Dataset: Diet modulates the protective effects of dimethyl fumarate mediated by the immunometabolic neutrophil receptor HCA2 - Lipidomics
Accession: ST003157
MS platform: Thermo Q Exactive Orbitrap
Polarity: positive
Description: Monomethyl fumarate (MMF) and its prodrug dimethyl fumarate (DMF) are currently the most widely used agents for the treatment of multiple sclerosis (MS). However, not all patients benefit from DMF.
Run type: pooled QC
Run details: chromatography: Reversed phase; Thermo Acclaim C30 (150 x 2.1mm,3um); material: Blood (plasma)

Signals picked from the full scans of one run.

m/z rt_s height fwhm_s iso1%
478.2300 107 1.6e6 10 27
676.1955 107 1.5e6 13 28
674.1986 107 1.1e6 13 28
358.1988 107 1.1e6 9 20
272.2565 107 1.0e6 9 15
753.4719 107 8.5e5 22 -
560.3308 107 4.5e5 27 38
403.1826 107 4.0e5 8 -
513.2751 107 3.6e5 9 -
856.0435 107 2.9e5 6 -
411.2691 107 2.9e5 17 -
769.4444 107 2.8e5 19 -
256.2980 107 2.4e5 26 -
540.3627 109 5.7e5 12 29
422.2635 109 5.5e5 10 24
679.4351 109 4.6e5 29 -
878.5632 109 3.7e5 26 -
635.7449 109 2.8e5 17 -
304.2976 109 2.5e5 10 -
367.2431 109 2.5e5 13 -
355.2606 111 3.3e5 12 32
394.2923 111 3.0e5 12 -
370.2924 114 1.0e6 12 26
466.2897 114 5.7e5 12 25
337.2324 114 2.6e5 12 -
351.1906 116 1.1e6 10 17
835.0387 116 2.8e5 37 -
335.2168 118 2.0e6 10 21
768.1976 118 4.6e5 12 32
413.2845 118 3.4e5 10 19
439.2748 120 2.3e6 8 -
396.3080 120 3.3e5 11 24
766.2001 120 2.5e5 13 45
536.3318 127 4.0e5 14 -
305.2454 128 6.6e5 11 28
389.9707 128 2.9e5 48 -
588.3027 128 2.6e5 11 -
566.3213 130 1.8e6 11 -
542.3213 132 1.2e7 12 32
455.2701 132 8.0e6 10 30
372.3086 132 3.1e6 10 22
564.3030 132 1.7e6 12 34
394.3292 132 1.4e6 12 28
580.2769 132 5.2e5 12 42
505.2299 132 5.1e5 12 -
514.2885 132 3.3e5 14 32
524.3104 132 2.9e5 10 -
947.3359 132 2.8e5 12 -
371.3246 133 3.4e5 9 -
393.3064 133 3.3e5 7 -
492.3062 135 1.1e6 20 36
755.4671 135 4.5e5 16 -
900.5758 135 4.1e5 10 89
879.0649 135 4.0e5 33 -
383.2016 135 4.0e5 11 -
804.4836 135 3.9e5 9 -
857.0517 135 3.8e5 14 56
540.3030 137 6.4e6 12 27
739.4929 137 2.0e6 16 36
481.2297 137 1.9e6 12 23
556.2770 137 1.4e6 14 34
837.0202 137 5.1e5 11 -
300.2877 137 5.1e5 11 -
835.2872 137 4.9e5 8 -
882.0501 137 4.6e5 9 -
834.5371 137 4.5e5 9 -
902.5530 137 4.2e5 9 -
948.5880 137 4.1e5 11 -
857.2690 137 3.6e5 13 -
892.3033 137 3.2e5 9 -
816.8446 137 2.6e5 13 -
933.9106 137 2.4e5 9 -
450.2953 139 3.5e6 10 23
506.2616 139 2.9e6 10 29
431.2143 139 2.9e6 10 26
957.5887 139 2.5e6 13 -
398.3242 139 1.6e6 11 27
621.3003 139 1.5e6 10 37
471.2644 139 1.3e6 8 33
1007.6010 139 1.2e6 6 -
500.3106 139 1.2e6 9 -
506.3214 139 9.8e5 10 -
643.2818 139 7.6e5 10 -
825.5140 139 6.5e5 14 -
936.3271 139 5.6e5 9 -
826.4933 139 5.5e5 9 -
860.8712 139 4.8e5 11 -
766.7295 139 4.1e5 9 -
875.8796 139 4.1e5 6 -
859.5337 139 4.0e5 8 -
946.8304 139 3.9e5 11 -
712.4527 139 3.7e5 11 -
934.5823 139 3.6e5 11 -
881.0452 139 3.3e5 14 -
861.2049 139 3.3e5 13 -
788.7420 139 3.1e5 9 -
665.2637 139 2.7e5 8 -
711.4471 139 2.7e5 11 -
925.8257 139 2.6e5 13 -
905.2295 139 2.6e5 11 -
603.2892 141 2.1e6 11 29
983.6023 141 1.8e6 12 63
891.5490 141 6.5e5 14 114
924.5634 141 5.8e5 7 -
756.4753 141 3.2e5 14 -
516.3034 144 1.0e7 14 33
531.2453 144 4.1e6 12 27
457.2302 144 3.1e6 9 -
1011.6342 144 2.7e6 9 -
532.2772 144 2.6e6 14 -
1033.6184 144 2.4e6 6 -
1057.6165 144 2.2e6 9 32
961.6212 144 1.8e6 9 -
1135.6646 146 7.5e6 10 58
1083.6339 146 7.0e6 8 45
987.6376 146 5.5e6 10 -
476.3109 146 5.2e6 10 -
606.2922 146 4.7e6 12 36
550.3262 146 4.3e6 10 48
1157.6487 146 3.4e6 8 -
1009.6181 146 2.3e6 8 -
884.2181 146 1.6e6 12 -
914.8215 146 1.4e6 8 -
448.3400 146 1.2e6 10 -
1035.6340 148 9.9e6 10 50
512.3321 148 6.9e6 11 22
1134.6513 148 5.2e6 10 -
1060.6366 148 3.1e6 10 -
507.2460 151 5.5e6 19 -
582.2924 151 4.9e6 16 -
526.2906 151 2.9e6 9 -
859.7871 151 1.9e6 27 -
869.7872 151 1.3e6 14 -
1101.6219 155 3.3e6 19 -
1628.9785 155 3.3e6 11 -
840.1915 155 2.8e6 20 -
898.5583 155 2.1e6 23 -
1604.9810 157 5.8e6 13 115
1021.6210 157 2.7e6 15 91
1558.9956 159 7.5e6 10 -
502.2897 159 5.7e6 15 -
1333.8164 159 5.4e6 10 -
284.3292 159 1.7e6 11 -
337.2712 159 9.6e5 14 -
1580.9789 162 1.2e7 11 117
520.3046 162 8.5e6 14 -
1001.6532 162 7.6e6 17 44
1077.6225 162 5.4e6 17 75
1321.8144 162 5.2e6 9 114
1062.1517 162 3.5e6 11 -
869.5423 162 2.2e6 27 -
913.5666 162 2.0e6 29 -
1073.6480 162 1.7e6 20 124
483.2452 164 1.3e7 14 23
478.2900 164 1.1e7 12 -
974.6000 164 8.4e6 11 -
1090.6799 164 4.1e6 33 -
1050.6540 164 2.8e6 11 -
789.4964 164 2.4e6 23 -
560.2951 164 1.9e6 14 -
298.3447 164 1.3e6 9 -
558.2922 166 7.8e6 16 -
399.2070 166 3.5e6 9 -
882.0533 166 2.7e6 7 -
789.2455 166 2.6e6 31 -
822.2655 168 1.5e6 12 -
508.3364 171 1.3e7 12 25
778.2394 171 3.0e6 17 63
833.2718 171 2.5e6 17 -
811.2583 171 2.3e6 19 -
822.5152 171 2.2e6 18 -
777.9878 171 2.1e6 19 127
689.1129 171 1.5e6 11 -
703.1189 171 1.3e6 13 174
800.5040 173 3.2e6 14 -
1113.6775 173 2.8e6 11 50
800.2523 173 2.4e6 18 -
766.9828 173 2.4e6 23 75
755.9752 173 2.1e6 18 76
1046.6554 173 1.6e6 11 -
791.4946 173 1.6e6 11 -
1138.6835 173 1.6e6 11 -
934.5835 173 1.5e6 10 88
812.0121 173 1.4e6 14 -
920.2436 173 1.2e6 15 -
1066.6848 176 1.2e7 14 -
592.3331 176 1.1e7 14 -
534.2920 176 6.3e6 17 27
400.3392 176 5.1e6 14 -
528.3408 176 4.2e6 14 -
1091.6956 176 4.0e6 23 -
973.2754 176 3.7e6 16 -
659.0928 176 3.2e6 11 87
734.2137 176 2.8e6 22 59
972.6068 176 2.7e6 20 -
673.7676 176 2.3e6 11 132
552.3406 176 1.7e6 11 -
979.6212 176 1.6e6 16 121
875.8824 176 1.6e6 14 96
805.5032 176 1.6e6 15 -
1017.2998 176 1.4e6 13 -
878.8789 176 1.3e6 27 201
846.5327 176 1.1e6 13 -
1031.9749 176 1.0e6 13 -
869.8792 179 1.1e7 23 123
913.9057 179 1.0e7 17 127
840.5281 179 7.0e6 30 49
943.2558 179 6.8e6 19 131
928.5804 179 6.6e6 19 162
825.8530 179 4.9e6 42 128
891.5710 179 4.1e6 28 115
935.5945 179 4.1e6 11 77
701.1945 179 4.1e6 17 26
723.2070 179 3.9e6 23 57
913.5836 179 3.8e6 23 125
767.2327 179 3.7e6 11 62
767.4852 179 3.7e6 38 45
745.2202 179 3.6e6 27 68
930.2577 179 3.6e6 20 100
712.4515 179 3.5e6 19 -
756.2267 179 3.4e6 20 68
733.9627 179 3.2e6 22 83
744.9695 179 3.1e6 19 69
644.7514 179 3.0e6 16 -
825.5319 179 2.9e6 28 109
987.2817 179 2.7e6 9 164
689.9371 179 2.7e6 12 79
973.9464 179 2.7e6 27 -
957.6096 179 2.7e6 11 108
1002.2909 179 2.6e6 11 96
688.7782 179 2.5e6 14 -
812.5200 179 2.2e6 23 -
724.4684 179 1.3e6 23 -
1361.8431 179 1.1e6 16 -
855.5381 182 1.1e7 23 80
459.2451 182 9.4e6 23 30
841.1973 182 8.1e6 30 39
899.2300 182 8.1e6 26 160
811.1783 182 6.6e6 30 98
426.3548 182 6.0e6 12 -
869.5579 182 5.6e6 12 95
929.9208 182 5.0e6 15 -
957.9304 182 4.4e6 19 144
847.5450 182 4.1e6 25 115
835.1896 182 3.6e6 25 -
973.6097 182 3.2e6 16 -
857.2164 182 3.1e6 28 -
722.9563 182 2.9e6 27 124
915.9169 182 2.9e6 20 -
841.8697 182 2.7e6 28 117
849.8633 182 2.5e6 28 -
711.9497 182 2.4e6 25 -
1558.9910 182 2.1e6 12 -
688.5166 182 2.0e6 12 -
1056.6386 182 1.7e6 25 -
812.8544 182 1.4e6 38 -
701.6965 182 1.3e6 25 82
884.5554 185 8.6e6 23 136
1262.3165 185 7.0e6 9 -
1029.6227 185 4.7e6 15 44
712.2007 185 4.3e6 15 48
1014.1504 185 4.0e6 15 -
856.5464 185 3.7e6 38 81
871.8911 185 3.2e6 25 -
679.4325 185 2.9e6 29 36
1031.6394 185 2.9e6 33 -
701.9483 185 2.6e6 30 -
864.2044 185 2.6e6 25 -
1016.9656 185 2.2e6 19 -
805.8370 185 2.2e6 28 129
778.9942 185 2.1e6 23 -
861.2065 185 2.0e6 23 108
313.2714 185 1.9e6 18 -
1286.8216 185 1.9e6 18 -
1534.9939 188 6.3e6 15 130
781.8269 188 3.0e6 31 54
820.1781 188 2.4e6 25 195
1207.7504 188 1.9e6 27 93
738.4696 188 1.5e6 33 -
572.3672 191 1.1e7 16 33
840.8628 191 9.1e6 35 -
855.2038 191 7.8e6 32 61
796.5025 191 4.3e6 30 188
782.4969 191 2.8e6 21 -
803.5180 191 2.4e6 25 -
894.2266 191 1.7e6 33 -
835.5210 191 1.7e6 18 -
798.1796 191 1.3e6 25 -
790.8282 191 1.3e6 27 120
1230.2645 191 1.2e6 26 -
454.2900 194 6.8e6 22 -
511.3859 194 6.6e6 13 -
1561.0075 194 6.3e6 19 100
767.8201 194 2.8e6 27 -
1055.6356 194 2.2e6 19 -
1072.7230 198 1.1e7 12 68
1081.6511 198 3.5e6 12 -
1090.6934 198 2.5e6 12 74
792.1775 198 2.4e6 12 -
753.1451 198 2.1e6 27 -
752.4761 198 1.9e6 42 -
767.1520 198 1.5e6 38 -
339.2872 198 1.5e6 13 -
487.3492 201 6.9e6 12 -
560.3076 201 4.9e6 15 -
551.3776 201 4.4e6 21 32
747.8163 201 4.1e6 18 115
762.4917 201 4.1e6 15 77
1047.1706 201 3.9e6 15 62
1069.1847 201 3.3e6 18 -
782.1615 201 2.8e6 38 -
777.1668 201 2.6e6 15 88
1133.6661 201 2.5e6 9 -
1031.6960 201 2.5e6 12 -
651.0926 201 1.9e6 15 71
1001.6486 201 1.3e6 9 -
485.2607 204 1.0e7 15 29
980.6301 204 1.0e7 21 95
540.3623 204 9.2e6 15 28
718.4658 204 8.0e6 18 119
480.3054 204 7.4e6 12 -
1002.6436 204 6.6e6 18 113
733.1412 204 5.9e6 18 95
1024.6574 204 5.5e6 18 132
902.0853 204 2.6e6 15 -
1053.6730 204 2.3e6 18 72
892.5363 204 1.9e6 17 130
884.0209 204 1.8e6 12 -
621.7421 204 1.7e6 15 83
636.7523 204 1.7e6 18 76
923.5966 204 1.6e6 12 175
862.0082 204 1.5e6 14 84
607.0668 204 1.4e6 11 -
492.3046 204 8.5e5 11 -
703.7908 206 9.4e6 18 118
848.5092 206 3.9e6 17 48
826.4955 206 3.7e6 14 88
857.5575 206 3.3e6 17 94
839.9951 206 3.0e6 14 74
879.5705 206 2.4e6 17 -
870.5220 206 2.4e6 15 124
1092.6985 206 1.6e6 15 -
592.3918 206 1.3e6 9 -
907.5845 206 6.6e5 17 -
787.4565 206 6.2e5 11 -
881.0754 206 5.8e5 11 -
958.6172 209 1.2e7 20 98
570.3493 209 7.9e6 14 35
480.3416 209 6.0e6 14 26
795.9690 209 3.8e6 14 60
817.9819 209 3.3e6 14 62
813.5314 209 3.2e6 17 77
804.4830 209 3.2e6 17 110
835.5447 209 3.1e6 17 98
884.0644 209 2.8e6 20 45
511.2759 209 1.3e6 11 -
770.0071 209 1.2e6 20 75
765.4436 209 1.0e6 14 -
950.1037 209 1.0e6 14 76
624.7368 209 8.6e5 17 -
610.3984 209 8.0e5 14 -
542.3181 209 7.6e5 25 -
784.5727 209 6.5e5 20 -
740.5475 209 5.1e5 17 -
868.5061 209 4.8e5 14 -
601.0633 212 1.1e7 17 98
818.0255 212 3.9e6 20 127
840.0385 212 3.6e6 20 61
862.0520 212 3.4e6 17 126
782.4696 212 2.4e6 14 87
773.9564 212 2.2e6 20 78
791.5196 212 2.1e6 17 74
906.0778 212 1.9e6 20 112
751.9433 212 1.8e6 14 55
760.4565 212 1.3e6 20 -
1238.7237 212 1.2e6 20 56
598.3837 212 8.3e5 29 -
890.5627 212 6.8e5 20 117
913.0770 212 5.2e5 14 -
872.6204 212 5.0e5 14 -
730.4321 212 4.9e5 14 -
1137.5162 212 4.6e5 17 -
956.5572 212 4.4e5 14 -
829.0139 212 4.3e5 14 136
939.5842 212 3.7e5 14 -
824.5214 212 3.2e5 17 -
586.3880 215 6.8e6 20 106
796.0130 215 5.6e6 14 27
571.7125 215 3.9e6 17 73
774.0000 215 3.0e6 17 92
309.2765 215 2.0e6 44 -
445.2657 215 1.4e6 11 -
1194.6978 215 1.1e6 22 75
1282.7493 215 1.1e6 17 68
747.4936 215 1.0e6 11 67
595.3876 215 8.6e5 17 -
1326.7750 215 8.1e5 20 77
725.4810 215 6.8e5 11 -
868.5488 215 5.0e5 17 -
614.4797 215 4.6e5 14 -
